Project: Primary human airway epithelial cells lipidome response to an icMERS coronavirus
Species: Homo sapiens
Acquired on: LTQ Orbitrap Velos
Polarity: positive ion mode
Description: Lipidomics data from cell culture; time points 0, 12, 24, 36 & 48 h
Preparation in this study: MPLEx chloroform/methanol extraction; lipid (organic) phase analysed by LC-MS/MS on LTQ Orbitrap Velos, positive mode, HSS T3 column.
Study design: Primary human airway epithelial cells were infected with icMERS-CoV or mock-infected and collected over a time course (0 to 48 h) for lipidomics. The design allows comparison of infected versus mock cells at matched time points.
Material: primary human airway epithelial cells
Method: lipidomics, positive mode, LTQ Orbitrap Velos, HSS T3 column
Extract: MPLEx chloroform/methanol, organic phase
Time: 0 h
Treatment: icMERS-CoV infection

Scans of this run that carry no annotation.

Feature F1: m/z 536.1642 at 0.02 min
mz,intensity
149.045,493
167.055,196
221.084,91
223.063,100
225.043,32
239.094,63
281.050,527
299.061,999
326.964,25
341.017,72
344.976,220
355.069,25
359.028,181
415.035,419
503.107,23

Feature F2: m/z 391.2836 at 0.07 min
mz,intensity
71.067,155
148.964,999
167.082,179
243.303,29
261.123,173
278.233,46
279.163,795
279.978,26
314.982,21
330.987,45
348.386,32
350.040,45
373.183,197
374.326,47

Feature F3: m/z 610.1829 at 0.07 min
mz,intensity
149.045,152
167.055,65
221.084,243
225.043,23
239.094,157
281.051,111
285.009,266
299.061,210
344.976,47
355.069,999
400.984,76
415.035,84
418.994,80
489.056,23

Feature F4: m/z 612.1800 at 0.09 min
mz,intensity
106.910,36
149.045,205
150.042,35
151.042,57
167.055,117
221.084,306
222.084,67
223.080,161
239.095,173
240.096,63
241.091,85
281.051,100
282.052,34
283.047,56
285.009,284
286.011,74
287.007,191
299.061,220
300.062,105
301.058,159
346.970,60
352.155,37
355.069,668
356.069,387
357.066,999
402.983,100
417.033,140
420.991,123

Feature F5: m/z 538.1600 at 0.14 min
mz,intensity
149.045,821
150.043,76
151.041,181
167.055,262
169.052,105
221.084,72
223.065,107
225.059,94
239.093,93
281.050,428
282.052,160
283.048,549
299.061,879
300.062,430
301.058,999
341.016,63
343.016,83
344.976,156
345.973,76
346.974,215
359.026,80
360.030,59
361.025,222
415.035,92
416.035,130
417.033,799
419.852,96
478.866,110

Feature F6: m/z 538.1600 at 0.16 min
mz,intensity
281.061,89
282.035,64
283.138,130
478.080,21
505.137,443
520.416,75
521.236,999

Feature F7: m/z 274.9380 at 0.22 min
mz,intensity
105.101,98
107.011,44
109.092,56
123.027,74
128.039,40
156.078,38
161.085,54
164.993,47
177.111,36
197.070,82
199.173,56
199.813,41
214.887,142
215.908,281
217.200,232
230.185,170
230.884,81
231.986,30
233.047,167
233.871,312
236.111,90
238.994,116
240.226,214
245.172,49
247.150,136
257.057,999
258.084,771
258.771,105

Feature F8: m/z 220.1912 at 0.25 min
mz,intensity
117.137,53
160.030,68
160.208,61
180.918,124
200.242,82
202.179,173
217.999,58
220.191,999

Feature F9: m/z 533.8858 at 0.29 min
mz,intensity
138.035,137
190.138,129
195.036,205
297.155,119
352.326,109
369.295,121
385.256,264
402.228,314
411.338,253
416.385,160
424.405,126
432.434,147
436.313,218
443.381,310
459.400,154
471.488,156
474.720,274
475.475,156
485.499,238
487.097,201
491.202,132
496.581,118
498.568,240
499.362,149
515.665,714
516.509,541
517.348,999
525.335,499

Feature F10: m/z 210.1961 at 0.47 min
mz,intensity
109.092,21
110.091,37
113.044,51
132.943,26
138.082,999
139.023,31
153.119,234
168.099,24
177.129,22
192.247,134
193.214,100

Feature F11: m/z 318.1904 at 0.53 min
mz,intensity
98.960,38
100.986,66
123.163,105
128.026,26
157.129,141
173.105,142
183.119,82
190.218,25
191.072,129
201.184,37
203.166,133
203.972,113
207.249,37
217.976,30
225.178,44
239.281,40
241.212,33
243.185,50
247.904,61
265.119,41
270.987,75
276.225,60
277.000,144
277.792,25
283.247,54
299.246,54
300.347,398
301.216,999

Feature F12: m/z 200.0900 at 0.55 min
mz,intensity
98.100,58
112.118,30
139.109,201
140.000,525
141.049,219
156.071,135
157.125,192
158.100,999
158.957,836
170.173,53
183.123,308

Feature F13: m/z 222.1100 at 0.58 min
mz,intensity
116.021,65
133.148,54
134.112,31
151.070,84
159.064,130
164.118,257
165.132,152
178.055,999
194.097,319
195.151,74
204.055,959
205.132,130

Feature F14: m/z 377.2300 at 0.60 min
mz,intensity
113.074,79
157.044,96
159.199,89
179.113,61
215.893,133
247.146,272
261.286,139
267.083,210
273.167,79
276.964,137
285.354,69
297.131,97
305.116,92
314.963,105
317.031,179
318.210,145
319.048,159
323.875,73
327.858,84
331.236,106
332.947,95
334.963,222
341.384,224
342.257,426
349.164,79
359.084,999
360.123,716
368.965,97

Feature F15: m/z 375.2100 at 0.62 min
mz,intensity
126.991,74
139.067,138
201.254,77
211.222,72
217.116,265
235.260,61
263.054,113
276.948,182
285.191,133
288.044,80
289.276,130
297.227,113
299.310,67
311.893,94
315.106,376
315.951,140
316.828,121
319.132,87
329.242,260
330.948,145
333.790,472
334.975,100
338.889,416
340.215,186
341.796,107
357.134,999
358.214,453
363.232,64

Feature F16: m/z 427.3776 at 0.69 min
mz,intensity
111.072,81
129.075,149
183.012,21
185.187,146
203.028,35
251.214,40
268.192,32
269.176,999
279.205,27
287.264,247
295.177,47
297.110,23
315.289,129
329.068,62
339.248,53
348.014,29
365.285,23
367.105,83
383.254,22
391.259,42
393.287,24
409.020,181
410.124,92

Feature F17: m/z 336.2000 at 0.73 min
mz,intensity
97.099,122
123.004,138
138.146,75
149.055,182
152.124,67
179.174,108
189.180,146
241.266,76
246.126,136
251.211,132
258.199,111
262.124,105
263.221,198
264.933,176
272.114,92
274.120,78
276.076,121
277.188,126
278.200,124
282.149,102
293.959,207
295.014,183
295.941,252
301.185,298
306.108,107
318.177,563
319.155,999
319.783,182

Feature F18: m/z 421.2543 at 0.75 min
mz,intensity
127.109,111
155.130,71
179.182,80
191.854,118
221.177,67
263.220,103
280.914,74
287.113,85
289.296,68
291.224,123
293.238,139
301.218,145
323.047,197
326.788,91
333.357,75
349.350,224
357.359,139
361.030,683
362.070,127
375.150,146
377.360,209
378.957,130
379.938,74
380.808,66
385.755,235
403.195,999
404.273,600
405.217,130

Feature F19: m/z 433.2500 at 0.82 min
mz,intensity
168.127,92
210.962,89
274.001,120
279.315,233
289.272,86
293.229,180
318.352,119
318.979,90
321.003,870
322.323,114
323.003,736
329.075,94
331.245,103
339.732,168
341.324,150
344.236,195
345.337,340
353.022,208
355.330,181
357.099,122
369.335,86
371.289,90
372.849,203
373.952,196
391.017,108
398.041,331
415.181,687
416.304,999

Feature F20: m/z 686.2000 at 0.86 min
mz,intensity
221.009,30
235.235,35
269.062,25
282.081,33
341.055,68
342.209,50
343.020,45
355.293,183
356.178,108
357.063,106
429.131,431
430.114,277
431.140,999
432.136,35
433.178,26
447.087,63
490.212,22
512.234,30
525.015,27
545.241,66
588.682,57
626.032,31
641.618,43
651.481,41
653.252,25
658.211,22
668.187,131
669.177,119

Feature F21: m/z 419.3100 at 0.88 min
mz,intensity
85.117,74
211.110,47
213.183,46
265.143,84
275.239,555
285.264,52
293.250,377
327.156,57
329.228,50
332.930,51
344.087,45
345.334,119
346.371,81
349.353,60
353.227,58
355.387,55
357.267,48
358.897,340
363.179,85
375.260,157
376.870,70
378.917,100
383.278,87
384.130,71
401.227,999
402.140,277
402.771,48
407.706,42

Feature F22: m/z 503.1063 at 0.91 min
mz,intensity
221.197,76
244.196,47
261.157,47
281.096,999
281.994,84
303.092,84
312.251,51
337.265,56
341.102,127
342.245,71
342.980,57
403.234,77
412.823,132
415.109,343
415.759,61
422.461,53
430.083,58
440.370,113
442.942,177
444.223,119
445.242,119
456.831,77
467.436,146
484.414,133
485.118,436
485.960,315
494.422,106
496.440,204

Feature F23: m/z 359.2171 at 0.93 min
mz,intensity
186.056,39
219.104,48
239.212,33
241.047,45
247.108,47
250.174,32
251.292,32
254.983,90
262.145,39
268.035,47
271.080,49
279.139,84
283.050,66
285.257,150
287.180,39
296.808,96
299.094,241
299.841,118
300.705,36
316.843,153
317.946,90
318.853,165
322.908,43
330.412,44
339.984,36
341.073,999
342.153,320
343.119,34

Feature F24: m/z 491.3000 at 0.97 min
mz,intensity
237.269,194
299.077,173
300.294,144
317.091,125
329.088,179
331.276,281
351.277,368
367.365,114
380.056,124
391.249,215
394.477,275
401.073,326
403.133,326
411.211,194
419.305,145
421.210,115
427.315,157
431.113,937
433.280,140
446.826,180
448.972,192
450.985,202
455.180,147
456.160,267
464.023,162
473.318,639
474.272,999
482.089,177

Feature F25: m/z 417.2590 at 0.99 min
mz,intensity
285.946,50
300.869,59
304.038,63
308.305,66
313.996,55
315.125,68
329.213,138
331.110,89
340.278,59
341.745,83
342.928,161
355.024,76
356.895,520
358.311,158
359.092,127
361.191,58
368.030,72
371.153,60
373.015,245
374.983,85
375.865,97
376.737,114
381.075,188
391.450,76
399.123,999
400.098,495
401.062,82
411.922,94

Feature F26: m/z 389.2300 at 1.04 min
mz,intensity
149.085,58
162.065,120
177.114,116
183.194,99
231.212,70
260.234,113
279.214,78
283.184,65
287.176,89
299.143,146
301.223,137
307.195,172
327.160,191
328.051,82
329.163,356
331.178,85
333.315,172
343.355,105
345.117,72
346.139,92
346.951,229
347.911,139
354.351,75
361.232,115
371.030,999
372.189,867
373.119,162
386.452,89

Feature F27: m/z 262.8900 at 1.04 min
mz,intensity
99.044,44
102.894,39
164.930,173
169.030,35
185.232,37
195.828,37
202.021,35
238.874,105
245.116,38
262.888,999

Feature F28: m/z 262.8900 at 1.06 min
mz,intensity
95.008,22
119.030,34
130.066,23
137.073,61
141.150,97
151.065,106
153.089,172
167.093,45
188.049,43
189.106,36
193.063,32
200.159,40
200.996,26
203.155,108
205.119,36
206.001,51
217.179,53
218.141,39
218.940,38
221.180,107
222.142,109
227.274,58
228.140,103
231.111,26
233.166,65
234.238,45
245.124,999
246.057,145

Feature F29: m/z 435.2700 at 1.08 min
mz,intensity
124.010,61
134.906,135
161.103,42
175.915,64
213.916,51
247.111,42
253.063,82
259.126,43
265.167,183
271.185,83
283.112,63
285.309,94
307.291,48
321.034,66
322.942,329
323.988,48
324.962,42
329.101,115
337.057,168
341.934,89
360.002,90
362.873,61
375.019,338
376.142,113
392.864,108
400.961,102
417.122,999
418.256,112

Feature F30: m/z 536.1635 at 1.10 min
mz,intensity
149.045,470
167.055,198
221.084,89
223.063,100
225.043,39
239.095,61
281.051,531
299.061,999
341.017,74
344.976,214
359.028,164
415.036,430
503.104,28

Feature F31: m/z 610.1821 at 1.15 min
mz,intensity
149.045,153
167.055,78
221.084,260
225.042,23
239.095,158
281.050,118
285.009,304
299.061,212
344.976,53
355.069,999
373.081,26
400.984,85
415.035,103
418.994,90

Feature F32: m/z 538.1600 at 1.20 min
mz,intensity
149.045,969
150.044,124
151.041,331
167.055,430
168.055,48
169.052,103
221.084,148
223.066,77
225.046,72
239.095,72
241.093,46
281.050,557
282.051,307
283.048,604
299.061,913
300.062,448
301.058,999
336.746,40
343.014,45
344.975,175
345.975,76
346.973,455
359.028,76
361.027,192
415.030,43
417.034,391
419.851,70
500.549,41

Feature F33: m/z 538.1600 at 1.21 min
mz,intensity
281.104,93
282.092,46
283.100,136
504.452,22
505.209,321
520.047,43
521.174,999
522.344,24

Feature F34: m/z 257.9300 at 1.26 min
mz,intensity
94.928,48
100.005,51
111.080,71
121.156,56
128.132,45
143.933,46
156.997,53
173.974,44
216.907,77
233.899,103
234.899,139
257.932,999

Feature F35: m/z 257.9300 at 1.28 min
mz,intensity
121.126,22
127.039,26
137.067,31
150.036,39
153.079,34
157.116,38
173.171,63
184.221,34
185.999,31
191.039,36
193.201,30
195.204,59
197.199,94
198.060,54
200.203,36
212.260,79
213.185,30
215.037,166
216.081,122
217.013,320
217.983,61
229.241,142
230.212,22
239.182,191
240.182,159
241.213,999

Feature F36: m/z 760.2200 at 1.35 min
mz,intensity
267.045,170
268.066,69
269.060,66
281.113,909
282.144,243
283.160,321
341.106,66
355.096,289
356.276,217
357.112,178
415.063,136
416.090,91
429.188,192
430.216,401
431.143,315
503.235,116
504.161,458
505.183,999
575.558,88
599.429,71
642.276,66
644.354,122
654.883,104
698.087,212
707.324,345
715.747,74
741.983,282
743.491,78

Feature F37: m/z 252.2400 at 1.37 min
mz,intensity
113.107,50
138.134,645
140.172,277
153.044,306
153.895,49
155.096,51
166.141,63
170.094,24
175.052,32
180.147,999
195.210,212
210.095,23
211.029,49
211.982,26
225.155,40
234.164,308
235.238,107

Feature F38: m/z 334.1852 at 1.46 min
mz,intensity
97.106,206
101.077,241
113.112,373
115.156,112
147.155,111
149.076,148
155.049,144
157.182,158
169.118,211
171.193,191
183.204,76
199.110,81
204.263,165
206.243,69
227.128,86
260.264,85
263.214,99
271.253,138
272.217,122
281.133,115
289.359,213
290.181,90
292.000,114
293.020,119
298.334,92
316.256,513
317.168,999
318.337,81

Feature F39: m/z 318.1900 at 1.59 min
mz,intensity
95.077,78
97.072,198
99.059,412
115.105,70
124.864,68
155.111,179
157.141,517
169.178,136
174.050,69
185.169,61
203.173,372
205.118,83
211.857,82
239.218,141
243.234,418
255.139,103
257.199,117
259.057,183
266.805,107
269.312,88
275.308,98
276.135,154
276.942,211
283.190,253
288.922,138
299.276,85
300.055,386
301.130,999

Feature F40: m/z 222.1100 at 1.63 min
mz,intensity
119.027,118
127.014,87
129.997,147
152.069,70
160.209,222
165.146,106
166.167,102
177.087,114
178.104,999
180.147,357
180.983,215
188.232,186
204.242,722
205.135,361

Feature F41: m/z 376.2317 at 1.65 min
mz,intensity
113.102,41
164.174,56
177.052,72
247.039,56
257.000,46
259.118,68
265.216,52
276.893,141
278.909,79
288.692,49
296.237,38
297.172,39
298.203,76
303.157,54
315.245,53
317.163,165
317.904,56
319.221,68
333.222,145
333.870,42
334.899,147
335.863,109
342.175,142
351.039,37
354.956,41
359.160,999
360.148,401
367.870,52

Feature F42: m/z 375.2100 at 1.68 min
mz,intensity
129.028,85
193.141,163
211.171,134
219.178,84
234.121,98
242.030,129
251.199,144
255.240,156
260.831,85
262.945,84
271.330,220
276.794,85
277.844,186
285.250,166
291.044,112
303.100,260
313.067,178
314.998,335
316.076,126
331.968,238
333.028,449
334.012,285
339.318,228
340.106,385
341.158,113
357.194,999
358.211,825
359.269,120

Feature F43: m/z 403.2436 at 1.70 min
mz,intensity
137.054,104
213.173,98
217.200,176
255.202,200
259.175,107
262.250,94
267.243,163
271.172,138
273.180,353
279.268,112
301.021,97
305.292,306
312.248,73
312.978,145
315.322,190
327.350,136
329.320,221
341.151,182
343.168,311
343.870,195
346.218,270
359.340,125
360.264,191
362.946,96
371.344,107
376.165,73
385.387,999
386.419,875

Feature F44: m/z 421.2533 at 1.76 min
mz,intensity
165.214,60
197.188,59
231.184,67
237.214,51
251.147,165
255.184,63
265.001,48
276.269,52
277.173,99
281.018,64
301.061,57
303.179,48
309.216,179
322.997,184
325.310,50
331.132,74
333.127,128
344.135,71
345.144,121
361.063,362
361.993,188
367.323,104
379.871,172
380.784,56
383.982,61
395.116,57
403.203,999
404.207,121

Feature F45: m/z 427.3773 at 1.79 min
mz,intensity
111.125,64
129.053,180
136.038,26
185.191,50
240.180,20
269.222,999
270.189,33
287.299,317
288.044,27
294.256,21
295.336,30
297.110,44
315.339,198
329.190,35
367.232,52
368.114,34
369.849,39
383.286,37
384.190,22
384.929,25
385.957,45
409.211,228
410.135,93
411.096,34

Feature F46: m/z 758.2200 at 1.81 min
mz,intensity
207.010,26
221.216,108
265.098,34
266.954,29
281.133,811
299.262,51
325.023,48
341.132,91
355.305,114
359.203,30
415.126,92
429.185,201
445.228,53
503.142,999
599.271,28
610.608,28
612.351,33
650.500,68
656.373,42
661.365,38
682.266,26
693.417,41
698.197,50
698.914,33
722.223,40
730.708,49
740.510,145
745.729,89

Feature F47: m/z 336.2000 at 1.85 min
mz,intensity
97.129,50
101.136,43
123.088,87
124.923,73
136.982,31
155.076,87
171.151,27
176.056,45
177.115,29
212.064,21
213.179,46
232.175,26
251.198,51
261.172,21
262.932,28
273.343,63
276.053,80
277.027,138
281.225,30
282.284,23
293.047,112
294.872,209
301.173,156
309.008,33
318.396,999
319.287,343

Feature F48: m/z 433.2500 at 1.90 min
mz,intensity
179.862,67
209.071,76
210.945,84
275.333,77
279.263,141
293.174,145
309.267,89
315.863,69
317.257,56
319.088,126
321.009,283
323.009,392
330.039,57
335.107,287
345.267,97
359.093,55
360.178,67
371.140,56
373.009,350
379.173,64
387.291,55
389.470,108
391.891,104
397.075,85
398.400,96
399.377,73
415.299,999
416.306,886

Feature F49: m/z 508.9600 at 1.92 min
mz,intensity
157.094,83
243.067,94
247.094,139
317.359,135
329.394,80
367.057,80
392.228,100
403.163,155
409.290,167
411.089,164
412.994,89
421.287,414
427.103,129
429.109,90
433.351,80
437.062,194
449.054,294
449.870,113
466.905,97
467.891,95
472.523,130
475.183,169
479.023,233
490.301,140
491.126,999
492.147,609
497.736,429
500.300,242

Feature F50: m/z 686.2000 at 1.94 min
mz,intensity
264.979,25
283.143,27
297.291,23
340.988,69
342.135,140
342.999,104
355.129,75
356.261,51
357.140,182
369.847,52
429.126,438
430.145,491
431.129,999
446.243,23
454.375,28
491.179,35
505.185,40
511.324,22
566.923,38
624.279,29
628.775,26
635.650,27
642.414,29
644.793,26
652.273,33
668.083,87
669.077,121
677.353,56

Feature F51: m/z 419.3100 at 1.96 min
mz,intensity
127.018,420
149.007,99
185.033,77
219.184,145
275.152,742
275.850,95
293.119,290
299.124,73
300.201,75
321.063,225
329.268,91
342.997,73
345.206,89
357.104,71
358.179,101
359.001,296
361.055,108
362.220,68
363.132,115
366.121,74
374.357,104
375.158,184
377.729,67
378.891,178
379.792,107
395.828,85
401.255,999
402.338,340
